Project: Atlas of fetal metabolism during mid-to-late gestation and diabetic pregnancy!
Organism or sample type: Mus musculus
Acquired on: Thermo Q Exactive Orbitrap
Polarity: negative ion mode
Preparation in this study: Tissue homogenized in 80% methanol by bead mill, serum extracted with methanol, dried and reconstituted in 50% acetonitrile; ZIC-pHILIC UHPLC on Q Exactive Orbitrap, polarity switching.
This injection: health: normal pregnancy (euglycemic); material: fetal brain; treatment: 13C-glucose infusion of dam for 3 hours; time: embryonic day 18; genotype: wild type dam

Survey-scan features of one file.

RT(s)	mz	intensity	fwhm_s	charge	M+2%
261	324.073	3.4e4	22	-	-
261	379.099	2.8e4	38	-	-
261	281.034	2.7e4	26	-	-
261	197.004	2.3e4	13	-	-
261	339.048	2.1e4	13	-	-
265	396.069	1.9e5	16	1	-
265	374.155	6.7e4	19	-	-
265	298.022	5.5e4	23	-	-
265	130.102	4.9e4	41	-	-
265	174.075	4.5e4	63	-	-
265	398.085	4.2e4	16	-	-
265	182.930	3.4e4	57	-	-
265	265.118	2.7e4	32	-	-
265	159.076	2.5e4	32	-	-
265	130.067	2.4e4	32	-	-
265	142.085	2.3e4	54	-	-
265	130.076	2.3e4	28	-	-
265	182.946	2.2e4	16	-	-
265	236.058	2.0e4	25	-	-
265	376.170	1.9e4	13	-	-
265	305.135	1.5e4	22	-	-
265	117.035	1.4e4	23	-	-
265	262.143	1.4e4	47	-	-
268	207.076	2.1e5	28	1	-
268	169.016	1.6e5	28	-	-
268	372.103	1.4e5	16	1	10
268	182.955	6.8e4	95	-	-
268	106.942	5.8e4	155	-	-
268	324.164	3.2e4	19	-	-
268	451.144	3.1e4	16	-	-
268	242.102	3.0e4	164	-	-
268	166.060	2.6e4	25	-	-
268	301.999	2.4e4	25	-	-
268	243.966	2.1e4	35	-	-
268	173.982	2.0e4	26	-	-
268	130.095	1.9e4	22	-	-
268	361.148	1.9e4	143	-	-
268	146.059	1.9e4	28	-	-
268	418.163	1.8e4	16	-	-
268	160.948	1.6e4	32	-	-
268	202.015	1.5e4	28	-	-
268	183.101	1.5e4	16	-	-
268	100.021	1.3e4	29	-	-
271	308.072	1.3e5	16	-	-
271	196.071	4.6e4	32	-	-
271	231.097	4.2e4	38	-	-
271	205.089	3.1e4	63	-	-
271	374.119	2.6e4	22	-	-
271	150.015	2.5e4	28	-	-
271	256.092	1.8e4	57	-	-
274	220.091	2.0e5	35	1	15
274	322.112	1.3e5	35	1	-
274	146.964	1.0e5	13	-	-
274	270.100	9.6e4	32	-	-
274	411.125	7.7e4	38	-	-
274	267.082	5.0e4	19	-	-
274	280.077	4.8e4	16	-	-
274	130.101	4.0e4	38	-	-
274	235.952	2.8e4	16	-	-
274	253.030	2.3e4	25	-	-
274	272.107	2.1e4	25	-	-
274	130.093	1.9e4	32	-	-
274	114.935	1.3e4	69	-	-
278	236.003	1.6e5	28	-	-
278	281.097	8.3e4	19	-	-
278	273.075	4.5e4	22	-	-
278	130.090	3.8e4	38	-	-
278	197.020	3.5e4	32	-	-
278	444.196	3.0e4	25	-	-
278	132.047	2.6e4	25	-	-
278	350.096	2.5e4	19	-	-
278	264.072	2.5e4	16	-	-
278	339.121	2.4e4	28	-	-
278	286.089	2.0e4	25	-	-
278	300.119	2.0e4	13	-	-
278	182.976	2.0e4	22	-	-
281	160.096	2.0e5	35	1	-
281	202.107	1.5e5	38	1	25
281	158.117	1.3e5	32	1	29
281	264.107	1.3e5	32	1	30
281	176.055	9.2e4	32	-	-
281	156.011	7.8e4	31	-	-
281	144.974	6.7e4	70	-	-
281	131.044	6.2e4	32	-	-
281	348.089	6.1e4	35	-	-
281	149.044	5.5e4	25	-	-
281	386.118	4.6e4	35	-	-
281	182.048	4.5e4	22	-	-
281	308.079	3.4e4	38	-	-
281	220.117	2.8e4	32	-	-
281	142.994	2.7e4	54	-	-
281	185.091	2.7e4	35	-	-
281	250.067	2.7e4	25	-	-
281	418.181	2.3e4	57	-	-
281	179.065	2.2e4	25	-	-
281	237.133	1.9e4	116	-	-
281	113.025	1.8e4	22	-	-
281	104.016	1.4e4	22	-	-
284	280.084	1.2e5	31	1	-
284	189.086	5.5e4	25	-	-
